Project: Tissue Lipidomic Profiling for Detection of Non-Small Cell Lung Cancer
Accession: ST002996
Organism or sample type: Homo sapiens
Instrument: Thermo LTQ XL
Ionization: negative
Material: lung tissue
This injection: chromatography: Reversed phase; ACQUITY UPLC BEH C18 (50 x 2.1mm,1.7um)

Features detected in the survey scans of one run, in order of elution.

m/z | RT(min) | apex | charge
1123.709 | 12.34 | 7.7e4 | -
501.092 | 12.34 | 5.2e4 | -
341.125 | 12.36 | 5.1e5 | -
299.919 | 12.36 | 1.4e5 | -
159.067 | 12.36 | 1.2e5 | -
177.030 | 12.36 | 9.5e4 | -
152.034 | 12.36 | 8.0e4 | -
173.035 | 12.36 | 6.8e4 | -
313.239 | 12.36 | 6.7e4 | -
173.081 | 12.36 | 6.7e4 | -
684.532 | 12.36 | 6.3e4 | -
185.082 | 12.36 | 5.0e4 | -
107.024 | 12.38 | 3.8e5 | -
373.141 | 12.38 | 9.9e4 | -
149.035 | 12.38 | 9.7e4 | -
150.030 | 12.38 | 7.3e4 | -
136.890 | 12.38 | 5.4e4 | -
160.051 | 12.40 | 1.7e5 | -
185.046 | 12.40 | 1.7e5 | -
161.035 | 12.40 | 1.3e5 | -
369.121 | 12.40 | 7.0e4 | -
196.051 | 12.40 | 6.7e4 | -
185.035 | 12.40 | 6.7e4 | -
212.046 | 12.40 | 6.6e4 | -
343.114 | 12.40 | 5.2e4 | -
275.069 | 12.40 | 5.1e4 | -
295.084 | 12.40 | 4.9e4 | -
174.955 | 12.42 | 3.9e5 | -
144.056 | 12.42 | 2.0e5 | -
187.062 | 12.42 | 9.8e4 | -
743.616 | 12.42 | 9.7e4 | -
154.040 | 12.42 | 8.9e4 | -
196.910 | 12.42 | 6.9e4 | -
130.040 | 12.44 | 3.0e5 | -
106.040 | 12.44 | 1.7e5 | -
426.126 | 12.44 | 8.6e4 | -
470.127 | 12.44 | 7.8e4 | -
211.062 | 12.44 | 7.6e4 | -
275.040 | 12.44 | 5.7e4 | -
405.108 | 12.47 | 3.2e5 | -
142.040 | 12.47 | 2.7e5 | -
248.960 | 12.47 | 1.4e5 | -
197.046 | 12.47 | 1.3e5 | -
196.062 | 12.47 | 8.9e4 | -
135.055 | 12.47 | 8.7e4 | -
159.055 | 12.47 | 8.1e4 | -
129.054 | 12.47 | 4.9e4 | -
139.050 | 12.47 | 4.9e4 | -
203.057 | 12.47 | 4.9e4 | -
121.039 | 12.49 | 3.9e5 | -
1044.662 | 12.49 | 1.4e5 | -
159.030 | 12.49 | 1.3e5 | -
117.019 | 12.49 | 7.9e4 | -
209.066 | 12.49 | 5.3e4 | -
530.178 | 12.49 | 5.0e4 | -
153.029 | 12.49 | 4.9e4 | -
134.035 | 12.51 | 3.0e5 | -
181.051 | 12.51 | 1.6e5 | -
132.055 | 12.51 | 1.5e5 | -
118.040 | 12.51 | 1.5e5 | -
186.030 | 12.51 | 1.3e5 | -
301.085 | 12.51 | 1.1e5 | -
189.007 | 12.51 | 9.2e4 | -
149.023 | 12.51 | 5.4e4 | -
175.050 | 12.51 | 5.3e4 | -
470.025 | 12.51 | 5.3e4 | -
215.057 | 12.51 | 5.2e4 | -
210.078 | 12.51 | 4.9e4 | -
116.024 | 12.53 | 3.5e5 | -
109.039 | 12.53 | 2.7e5 | -
378.089 | 12.53 | 2.0e5 | -
156.056 | 12.53 | 1.6e5 | -
182.046 | 12.53 | 1.0e5 | -
168.056 | 12.53 | 8.6e4 | -
144.991 | 12.53 | 6.1e4 | -
148.014 | 12.53 | 5.7e4 | -
204.956 | 12.53 | 5.1e4 | -
172.051 | 12.55 | 1.7e5 | -
184.051 | 12.55 | 1.1e5 | -
1045.666 | 12.55 | 8.8e4 | -
200.046 | 12.55 | 7.6e4 | -
189.030 | 12.55 | 6.0e4 | -
123.055 | 12.55 | 5.2e4 | -
157.051 | 12.57 | 2.5e5 | -
174.066 | 12.57 | 9.2e4 | -
195.067 | 12.57 | 9.1e4 | -
726.628 | 12.57 | 7.1e4 | -
237.041 | 12.57 | 5.3e4 | -
119.024 | 12.59 | 4.0e5 | -
171.067 | 12.59 | 1.3e5 | -
183.067 | 12.59 | 1.1e5 | -
162.066 | 12.59 | 8.5e4 | -
211.026 | 12.59 | 5.6e4 | -
226.801 | 12.63 | 5.4e5 | -
316.739 | 12.63 | 4.2e5 | -
1179.783 | 12.63 | 2.6e5 | -
133.039 | 12.63 | 2.1e5 | -
163.907 | 12.63 | 2.0e5 | -
318.737 | 12.63 | 1.9e5 | -
249.978 | 12.63 | 1.8e5 | -
459.060 | 12.63 | 1.1e5 | -
165.905 | 12.63 | 1.1e5 | -
228.798 | 12.63 | 9.7e4 | -
235.926 | 12.63 | 7.8e4 | -
210.030 | 12.63 | 7.6e4 | -
117.019 | 12.63 | 6.5e4 | -
717.601 | 12.63 | 5.6e4 | -
212.057 | 12.63 | 5.5e4 | -
423.327 | 12.63 | 4.9e4 | -
145.051 | 12.65 | 1.7e5 | -
137.034 | 12.65 | 1.1e5 | -
255.844 | 12.65 | 1.0e5 | -
889.675 | 12.65 | 6.8e4 | 1
367.264 | 12.67 | 1.2e5 | -
622.579 | 12.67 | 1.1e5 | -
186.066 | 12.67 | 9.6e4 | -
158.071 | 12.67 | 6.8e4 | -
159.019 | 12.67 | 6.8e4 | -
216.041 | 12.67 | 5.2e4 | -
201.077 | 12.67 | 5.1e4 | -
190.061 | 12.67 | 5.0e4 | -
1178.780 | 12.69 | 3.6e5 | -
136.050 | 12.69 | 1.3e5 | -
796.549 | 12.69 | 1.3e5 | -
872.685 | 12.69 | 1.1e5 | -
473.283 | 12.69 | 5.8e4 | -
250.145 | 12.69 | 5.2e4 | -
113.988 | 12.71 | 1.8e5 | -
104.024 | 12.71 | 7.4e4 | -
758.570 | 12.73 | 8.7e4 | -
623.582 | 12.73 | 5.6e4 | -
145.040 | 12.75 | 1.1e5 | -
147.055 | 12.75 | 9.3e4 | -
170.071 | 12.75 | 7.3e4 | -
797.552 | 12.75 | 6.3e4 | -
1071.681 | 12.78 | 3.8e5 | 1
117.019 | 12.78 | 6.5e4 | -
317.051 | 12.78 | 5.9e4 | -
179.055 | 12.78 | 5.9e4 | -
844.646 | 12.78 | 5.9e4 | -
189.041 | 12.82 | 8.0e4 | -
224.057 | 12.82 | 5.5e4 | -
700.909 | 12.82 | 5.4e4 | -
141.045 | 12.82 | 5.0e4 | -
297.244 | 12.82 | 4.9e4 | -
225.012 | 12.84 | 2.4e5 | -
131.035 | 12.84 | 1.8e5 | -
143.035 | 12.84 | 1.8e5 | -
120.055 | 12.84 | 1.4e5 | -
709.544 | 12.84 | 1.0e5 | 1
151.050 | 12.84 | 5.0e4 | -
278.039 | 12.86 | 5.8e4 | -
158.978 | 12.86 | 5.4e4 | -
145.003 | 12.86 | 4.9e4 | -
173.046 | 12.88 | 1.6e5 | -
184.062 | 12.88 | 7.2e4 | -
175.025 | 12.88 | 6.1e4 | -
124.039 | 12.88 | 5.0e4 | -
266.088 | 12.90 | 9.1e4 | -
117.019 | 12.90 | 7.0e4 | -
218.051 | 12.90 | 5.6e4 | -
1152.764 | 12.94 | 2.8e5 | 1
198.078 | 12.94 | 5.2e4 | -
777.529 | 12.96 | 6.2e4 | -
281.105 | 12.96 | 5.0e4 | -
961.660 | 12.98 | 1.5e5 | -
884.626 | 12.98 | 8.2e4 | 1
164.046 | 12.98 | 7.9e4 | -
768.596 | 12.98 | 7.0e4 | -
169.086 | 12.98 | 5.3e4 | -
650.499 | 12.99 | 8.5e4 | 1
343.114 | 12.99 | 5.4e4 | -
666.060 | 12.99 | 5.2e4 | -
960.655 | 13.03 | 2.5e5 | -
235.063 | 13.03 | 2.3e5 | -
933.627 | 13.03 | 5.5e4 | -
1184.302 | 13.13 | 3.6e5 | -
875.668 | 13.13 | 1.5e5 | -
195.050 | 13.13 | 7.8e4 | -
250.145 | 13.13 | 5.6e4 | -
926.632 | 13.15 | 1.2e5 | 1
797.966 | 13.15 | 1.1e5 | -
678.530 | 13.15 | 8.6e4 | -
149.993 | 13.15 | 6.6e4 | -
309.174 | 13.15 | 5.0e4 | -
164.034 | 13.15 | 5.0e4 | -
1184.804 | 13.17 | 2.0e5 | -
895.628 | 13.19 | 8.2e4 | -
656.565 | 13.20 | 4.3e5 | -
798.468 | 13.20 | 1.2e5 | -
219.041 | 13.20 | 1.1e5 | -
936.657 | 13.24 | 1.3e5 | 1
704.561 | 13.26 | 4.5e5 | -
874.667 | 13.26 | 3.5e5 | -
1170.292 | 13.26 | 3.1e5 | 1
912.650 | 13.26 | 1.5e5 | 1
850.651 | 13.26 | 1.2e5 | -
714.545 | 13.26 | 1.0e5 | -
677.585 | 13.26 | 9.9e4 | -
762.530 | 13.26 | 9.3e4 | -
